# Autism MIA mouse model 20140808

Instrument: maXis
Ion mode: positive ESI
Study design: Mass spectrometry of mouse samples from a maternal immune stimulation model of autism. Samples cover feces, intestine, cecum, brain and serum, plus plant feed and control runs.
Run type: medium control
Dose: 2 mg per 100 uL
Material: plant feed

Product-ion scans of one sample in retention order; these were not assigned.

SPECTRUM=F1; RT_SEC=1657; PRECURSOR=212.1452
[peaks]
97.9564=435
122.0342=694
124.9739=500
133.9802=999
142.0688=416
145.9569=426
158.9243=435
171.1180=500
172.9717=462
173.9369=481
175.9535=546
176.1235=490
184.9592=426
191.9424=426
192.0054=426
198.9572=453
200.9484=777
202.9467=509

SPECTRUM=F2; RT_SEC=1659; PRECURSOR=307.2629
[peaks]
188.9693=718
192.9325=812
201.0753=921
212.9327=671
240.9339=843
245.8832=702
262.9067=718
264.0883=640
271.9157=827
273.0901=999
276.9999=702
281.9074=859
282.0844=827
284.0587=687
284.0855=765
286.9290=890
288.9165=687
293.0625=796

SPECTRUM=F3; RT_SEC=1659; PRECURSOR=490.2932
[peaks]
365.1474=189
371.4100=249
383.1593=458
401.1643=388
402.9073=202
407.1704=252
408.1623=202
419.1747=999
422.2942=199
428.8468=272
437.1892=355
442.1898=631
443.1958=186
446.9004=206
460.2061=236
465.8748=216
474.2281=189
490.2894=239

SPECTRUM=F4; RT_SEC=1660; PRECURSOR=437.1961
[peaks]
219.9995=407
267.8966=343
296.1898=296
362.8623=343
367.0533=314
368.4417=378
374.8603=383
379.9761=366
385.0213=401
407.9930=325
413.5080=436
417.0099=337
417.0424=354
417.5055=354
420.3348=325
425.4966=349
431.1648=325
437.1946=999

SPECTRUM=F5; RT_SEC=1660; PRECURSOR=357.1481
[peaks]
150.0656=207
162.1304=254
206.0898=254
212.9386=217
230.8900=238
235.9036=233
246.8542=243
270.9000=316
271.9289=223
277.1324=243
279.9273=259
284.0655=228
308.9169=212
315.8808=243
337.0485=233
338.8840=217
348.8791=280
357.1494=999

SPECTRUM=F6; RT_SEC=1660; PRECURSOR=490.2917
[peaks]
136.9315=299
366.1517=427
368.8885=371
383.1463=666
384.1574=299
401.1640=350
406.1734=324
419.1728=986
420.1786=585
424.1801=495
425.1897=350
428.8622=389
437.1823=555
438.1911=628
442.1913=999
443.1943=320
448.1839=393
460.1961=290

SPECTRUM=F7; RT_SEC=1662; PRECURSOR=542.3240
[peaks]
143.0854=358
184.0764=440
185.0798=364
314.7965=320
431.1028=358
444.9936=352
484.9737=339
485.4907=327
491.0855=327
494.1049=339
498.4944=679
498.9999=333
507.4540=364
507.4965=999
508.0227=371
508.1072=390
510.1626=333
510.5230=434

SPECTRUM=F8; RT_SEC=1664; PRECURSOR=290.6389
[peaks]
159.0882=691
184.0694=911
191.1549=691
198.9434=573
229.0684=735
240.1023=573
242.1459=999
251.9112=661
254.9222=940
254.9445=955
255.9172=691
257.9256=735
261.1105=676
265.9326=646
266.2067=764
270.7431=676
282.1281=793
289.0622=646

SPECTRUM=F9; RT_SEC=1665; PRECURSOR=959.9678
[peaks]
339.3053=315
346.9500=298
371.9663=333
507.1931=377
542.3303=272
588.3828=438
639.2803=298
673.3195=368
703.4384=298
716.1398=412
804.9780=289
822.9830=333
854.7632=342
860.1096=324
895.6667=359
911.2040=394
929.2744=315
959.9661=999

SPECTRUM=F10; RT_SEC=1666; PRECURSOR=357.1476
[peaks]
218.9653=290
235.8731=314
244.1617=250
247.2419=244
248.9367=290
261.9113=308
272.8777=302
276.9338=261
278.9001=261
291.8892=349
300.8979=372
301.0808=325
304.9168=360
306.8893=424
308.9056=273
319.9556=267
343.1631=250
357.1461=999

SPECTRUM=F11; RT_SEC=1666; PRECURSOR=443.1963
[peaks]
145.1004=536
155.0079=890
196.9565=491
270.2791=463
294.0066=481
365.1428=591
405.1554=481
406.8857=563
410.7383=491
419.1801=999
420.8121=509
423.3292=463
424.0251=572
424.2095=554
426.3118=563
429.8361=500
437.1966=563
440.1860=472

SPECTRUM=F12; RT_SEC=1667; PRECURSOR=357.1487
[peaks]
165.0712=375
208.9348=293
247.8676=350
284.0185=337
295.1978=350
299.9015=305
311.2143=312
312.7811=337
315.3860=344
323.2762=337
323.7090=477
324.0634=439
326.9161=344
335.0540=369
342.0768=388
349.1725=375
355.3280=299
357.1475=999

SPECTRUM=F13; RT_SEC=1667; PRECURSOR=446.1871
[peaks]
265.8560=361
272.8775=394
315.9620=381
345.9280=375
365.1435=743
373.0294=388
383.1474=526
401.1651=999
410.1698=355
413.2248=335
419.1757=664
420.1772=381
422.4455=427
425.0166=355
435.8151=342
437.1846=644
437.2196=579
442.1943=500

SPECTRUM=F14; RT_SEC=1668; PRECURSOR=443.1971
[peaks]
151.1421=327
270.2747=596
329.3987=327
336.8842=307
369.1406=423
378.0942=397
383.1610=730
394.2631=378
394.6581=416
394.8315=352
400.2848=371
402.0097=320
402.8636=429
405.6669=378
419.1752=999
421.1793=391
437.1826=525
441.3050=359

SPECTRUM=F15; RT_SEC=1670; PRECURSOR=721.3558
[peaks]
283.0189=464
293.0183=335
371.1686=270
437.2090=294
461.3255=311
462.3295=300
511.7901=264
517.1042=300
523.0280=270
550.7787=247
614.4865=294
617.1913=247
662.8780=282
671.6635=306
677.0713=270
717.9555=288
719.2725=276
721.3550=999

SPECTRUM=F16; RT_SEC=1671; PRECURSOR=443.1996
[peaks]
222.9743=236
275.1262=286
312.8833=281
376.1591=236
382.8732=236
394.6502=246
401.1602=356
403.1830=246
405.9995=246
406.1744=236
409.8639=321
413.0188=301
415.0053=271
419.1723=999
424.1825=266
425.1890=331
430.1742=256
439.1975=261

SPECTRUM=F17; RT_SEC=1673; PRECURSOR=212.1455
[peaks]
123.1156=353
124.9763=445
125.9856=319
133.9779=453
134.9420=462
134.9743=327
143.9791=437
143.9995=361
152.9522=420
168.0181=369
169.1078=285
175.9707=537
184.9583=395
185.1152=386
191.9395=327
194.9048=285
200.9431=999
205.9616=302

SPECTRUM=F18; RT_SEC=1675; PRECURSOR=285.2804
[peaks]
134.9396=316
153.1317=264
165.1275=299
178.9114=339
201.1826=293
201.9055=310
209.8819=276
211.2094=281
226.9629=339
242.9209=333
243.9442=270
248.9404=327
252.9064=310
253.9006=310
260.1760=264
269.9162=539
280.7666=304
285.2769=999

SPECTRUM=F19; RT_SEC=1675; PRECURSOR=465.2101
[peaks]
165.9874=218
239.2298=222
294.0987=218
324.8554=270
365.1524=591
366.1432=278
401.1762=412
407.1826=285
419.1729=999
420.1777=377
420.2062=242
421.1676=246
430.7809=222
437.1926=690
442.1923=936
442.3000=218
443.1986=281
460.1899=385

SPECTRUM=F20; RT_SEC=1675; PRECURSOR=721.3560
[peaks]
126.1329=342
265.0028=335
282.8601=328
283.0168=999
307.2692=335
371.1688=314
461.3189=391
477.2303=321
522.1916=321
529.0543=321
529.2922=307
560.2012=391
618.2495=356
634.7824=307
674.0991=335
695.0723=538
719.3289=503
721.3525=650

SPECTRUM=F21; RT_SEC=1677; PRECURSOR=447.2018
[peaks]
122.1002=231
348.0995=305
365.1438=349
366.1509=314
383.1539=358
401.1617=541
405.1567=419
411.6620=236
419.1774=999
420.1838=292
424.5128=314
426.1289=236
426.8189=345
428.1719=331
430.0754=236
437.1815=288
438.1979=297
442.2009=371

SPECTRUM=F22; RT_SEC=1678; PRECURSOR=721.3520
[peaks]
198.0131=207
275.2518=207
283.0176=999
341.2977=226
371.1558=302
467.3410=212
481.3376=193
531.6103=259
552.9052=193
581.2452=221
582.7903=226
607.2363=207
660.0958=198
666.3448=217
687.7803=278
695.0803=349
719.3531=288
721.3492=688

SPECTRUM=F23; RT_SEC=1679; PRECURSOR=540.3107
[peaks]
177.1149=243
226.9570=230
307.9146=213
419.1819=352
429.8390=239
443.3466=265
480.4782=613
489.4992=213
498.4998=751
499.0031=221
502.3271=239
507.4945=999
510.0192=248
510.7876=221
516.4962=226
517.1183=308
519.0015=239
520.2529=278

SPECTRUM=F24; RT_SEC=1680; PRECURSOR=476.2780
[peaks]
269.9157=327
333.0876=424
335.2585=690
348.8590=381
351.1290=460
369.1391=460
387.1494=436
401.8305=406
405.1672=999
406.9782=327
423.1748=484
428.2625=357
429.1762=424
440.4909=303
442.9740=454
451.1526=394
458.8365=363
474.3889=321

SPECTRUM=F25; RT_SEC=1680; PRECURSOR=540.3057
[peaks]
104.1113=306
209.9482=270
297.2452=285
314.2712=372
419.1767=326
425.2426=285
453.6959=285
479.1437=494
480.4880=362
488.1988=265
497.1463=392
497.9459=290
498.4902=683
507.4984=999
517.1183=285
527.6327=301
538.2299=285
540.3008=474

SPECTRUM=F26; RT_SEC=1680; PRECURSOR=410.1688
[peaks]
133.0862=313
136.9270=355
137.1345=331
255.9744=331
258.2995=270
265.2697=288
339.8699=331
342.3090=270
342.8059=294
352.0069=282
355.9098=282
359.2444=558
366.6954=270
367.7131=294
370.1231=282
371.1656=999
372.1656=276
387.1563=282

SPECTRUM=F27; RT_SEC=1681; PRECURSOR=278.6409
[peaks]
104.1093=630
134.9469=619
139.1797=820
159.0907=701
166.0618=606
180.9487=928
184.0718=773
198.9413=785
210.9622=963
212.9416=714
214.9535=833
215.9474=738
234.9531=630
237.1212=797
240.0912=999
254.9826=690
256.9332=690
259.9580=630

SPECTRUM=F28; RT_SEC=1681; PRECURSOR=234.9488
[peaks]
100.9353=472
116.0069=407
134.9420=398
135.0783=398
152.9620=564
158.9240=416
161.9508=426
185.9685=426
194.0504=444
209.9511=398
213.0287=416
213.0664=657
215.9152=398
217.9336=407
220.0675=999
225.8796=481
229.0985=527
234.9518=749

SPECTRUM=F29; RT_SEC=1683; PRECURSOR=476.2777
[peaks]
186.0798=546
292.0253=418
349.1766=444
351.1375=487
352.1376=717
360.8763=470
387.1497=999
392.1465=632
394.8679=538
405.1639=743
410.1865=418
423.1625=529
424.1761=461
425.0007=418
426.8602=555
428.1785=649
428.4808=461
431.1941=444

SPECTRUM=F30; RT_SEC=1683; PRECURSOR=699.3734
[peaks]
56.0128=145
155.0056=159
173.0882=156
312.8941=166
371.1682=269
407.2310=152
424.0664=152
437.3158=156
439.3392=999
439.8400=149
440.3365=181
441.3596=202
447.2584=170
560.2487=156
647.6660=163
656.1212=159
661.8345=209
683.3539=149
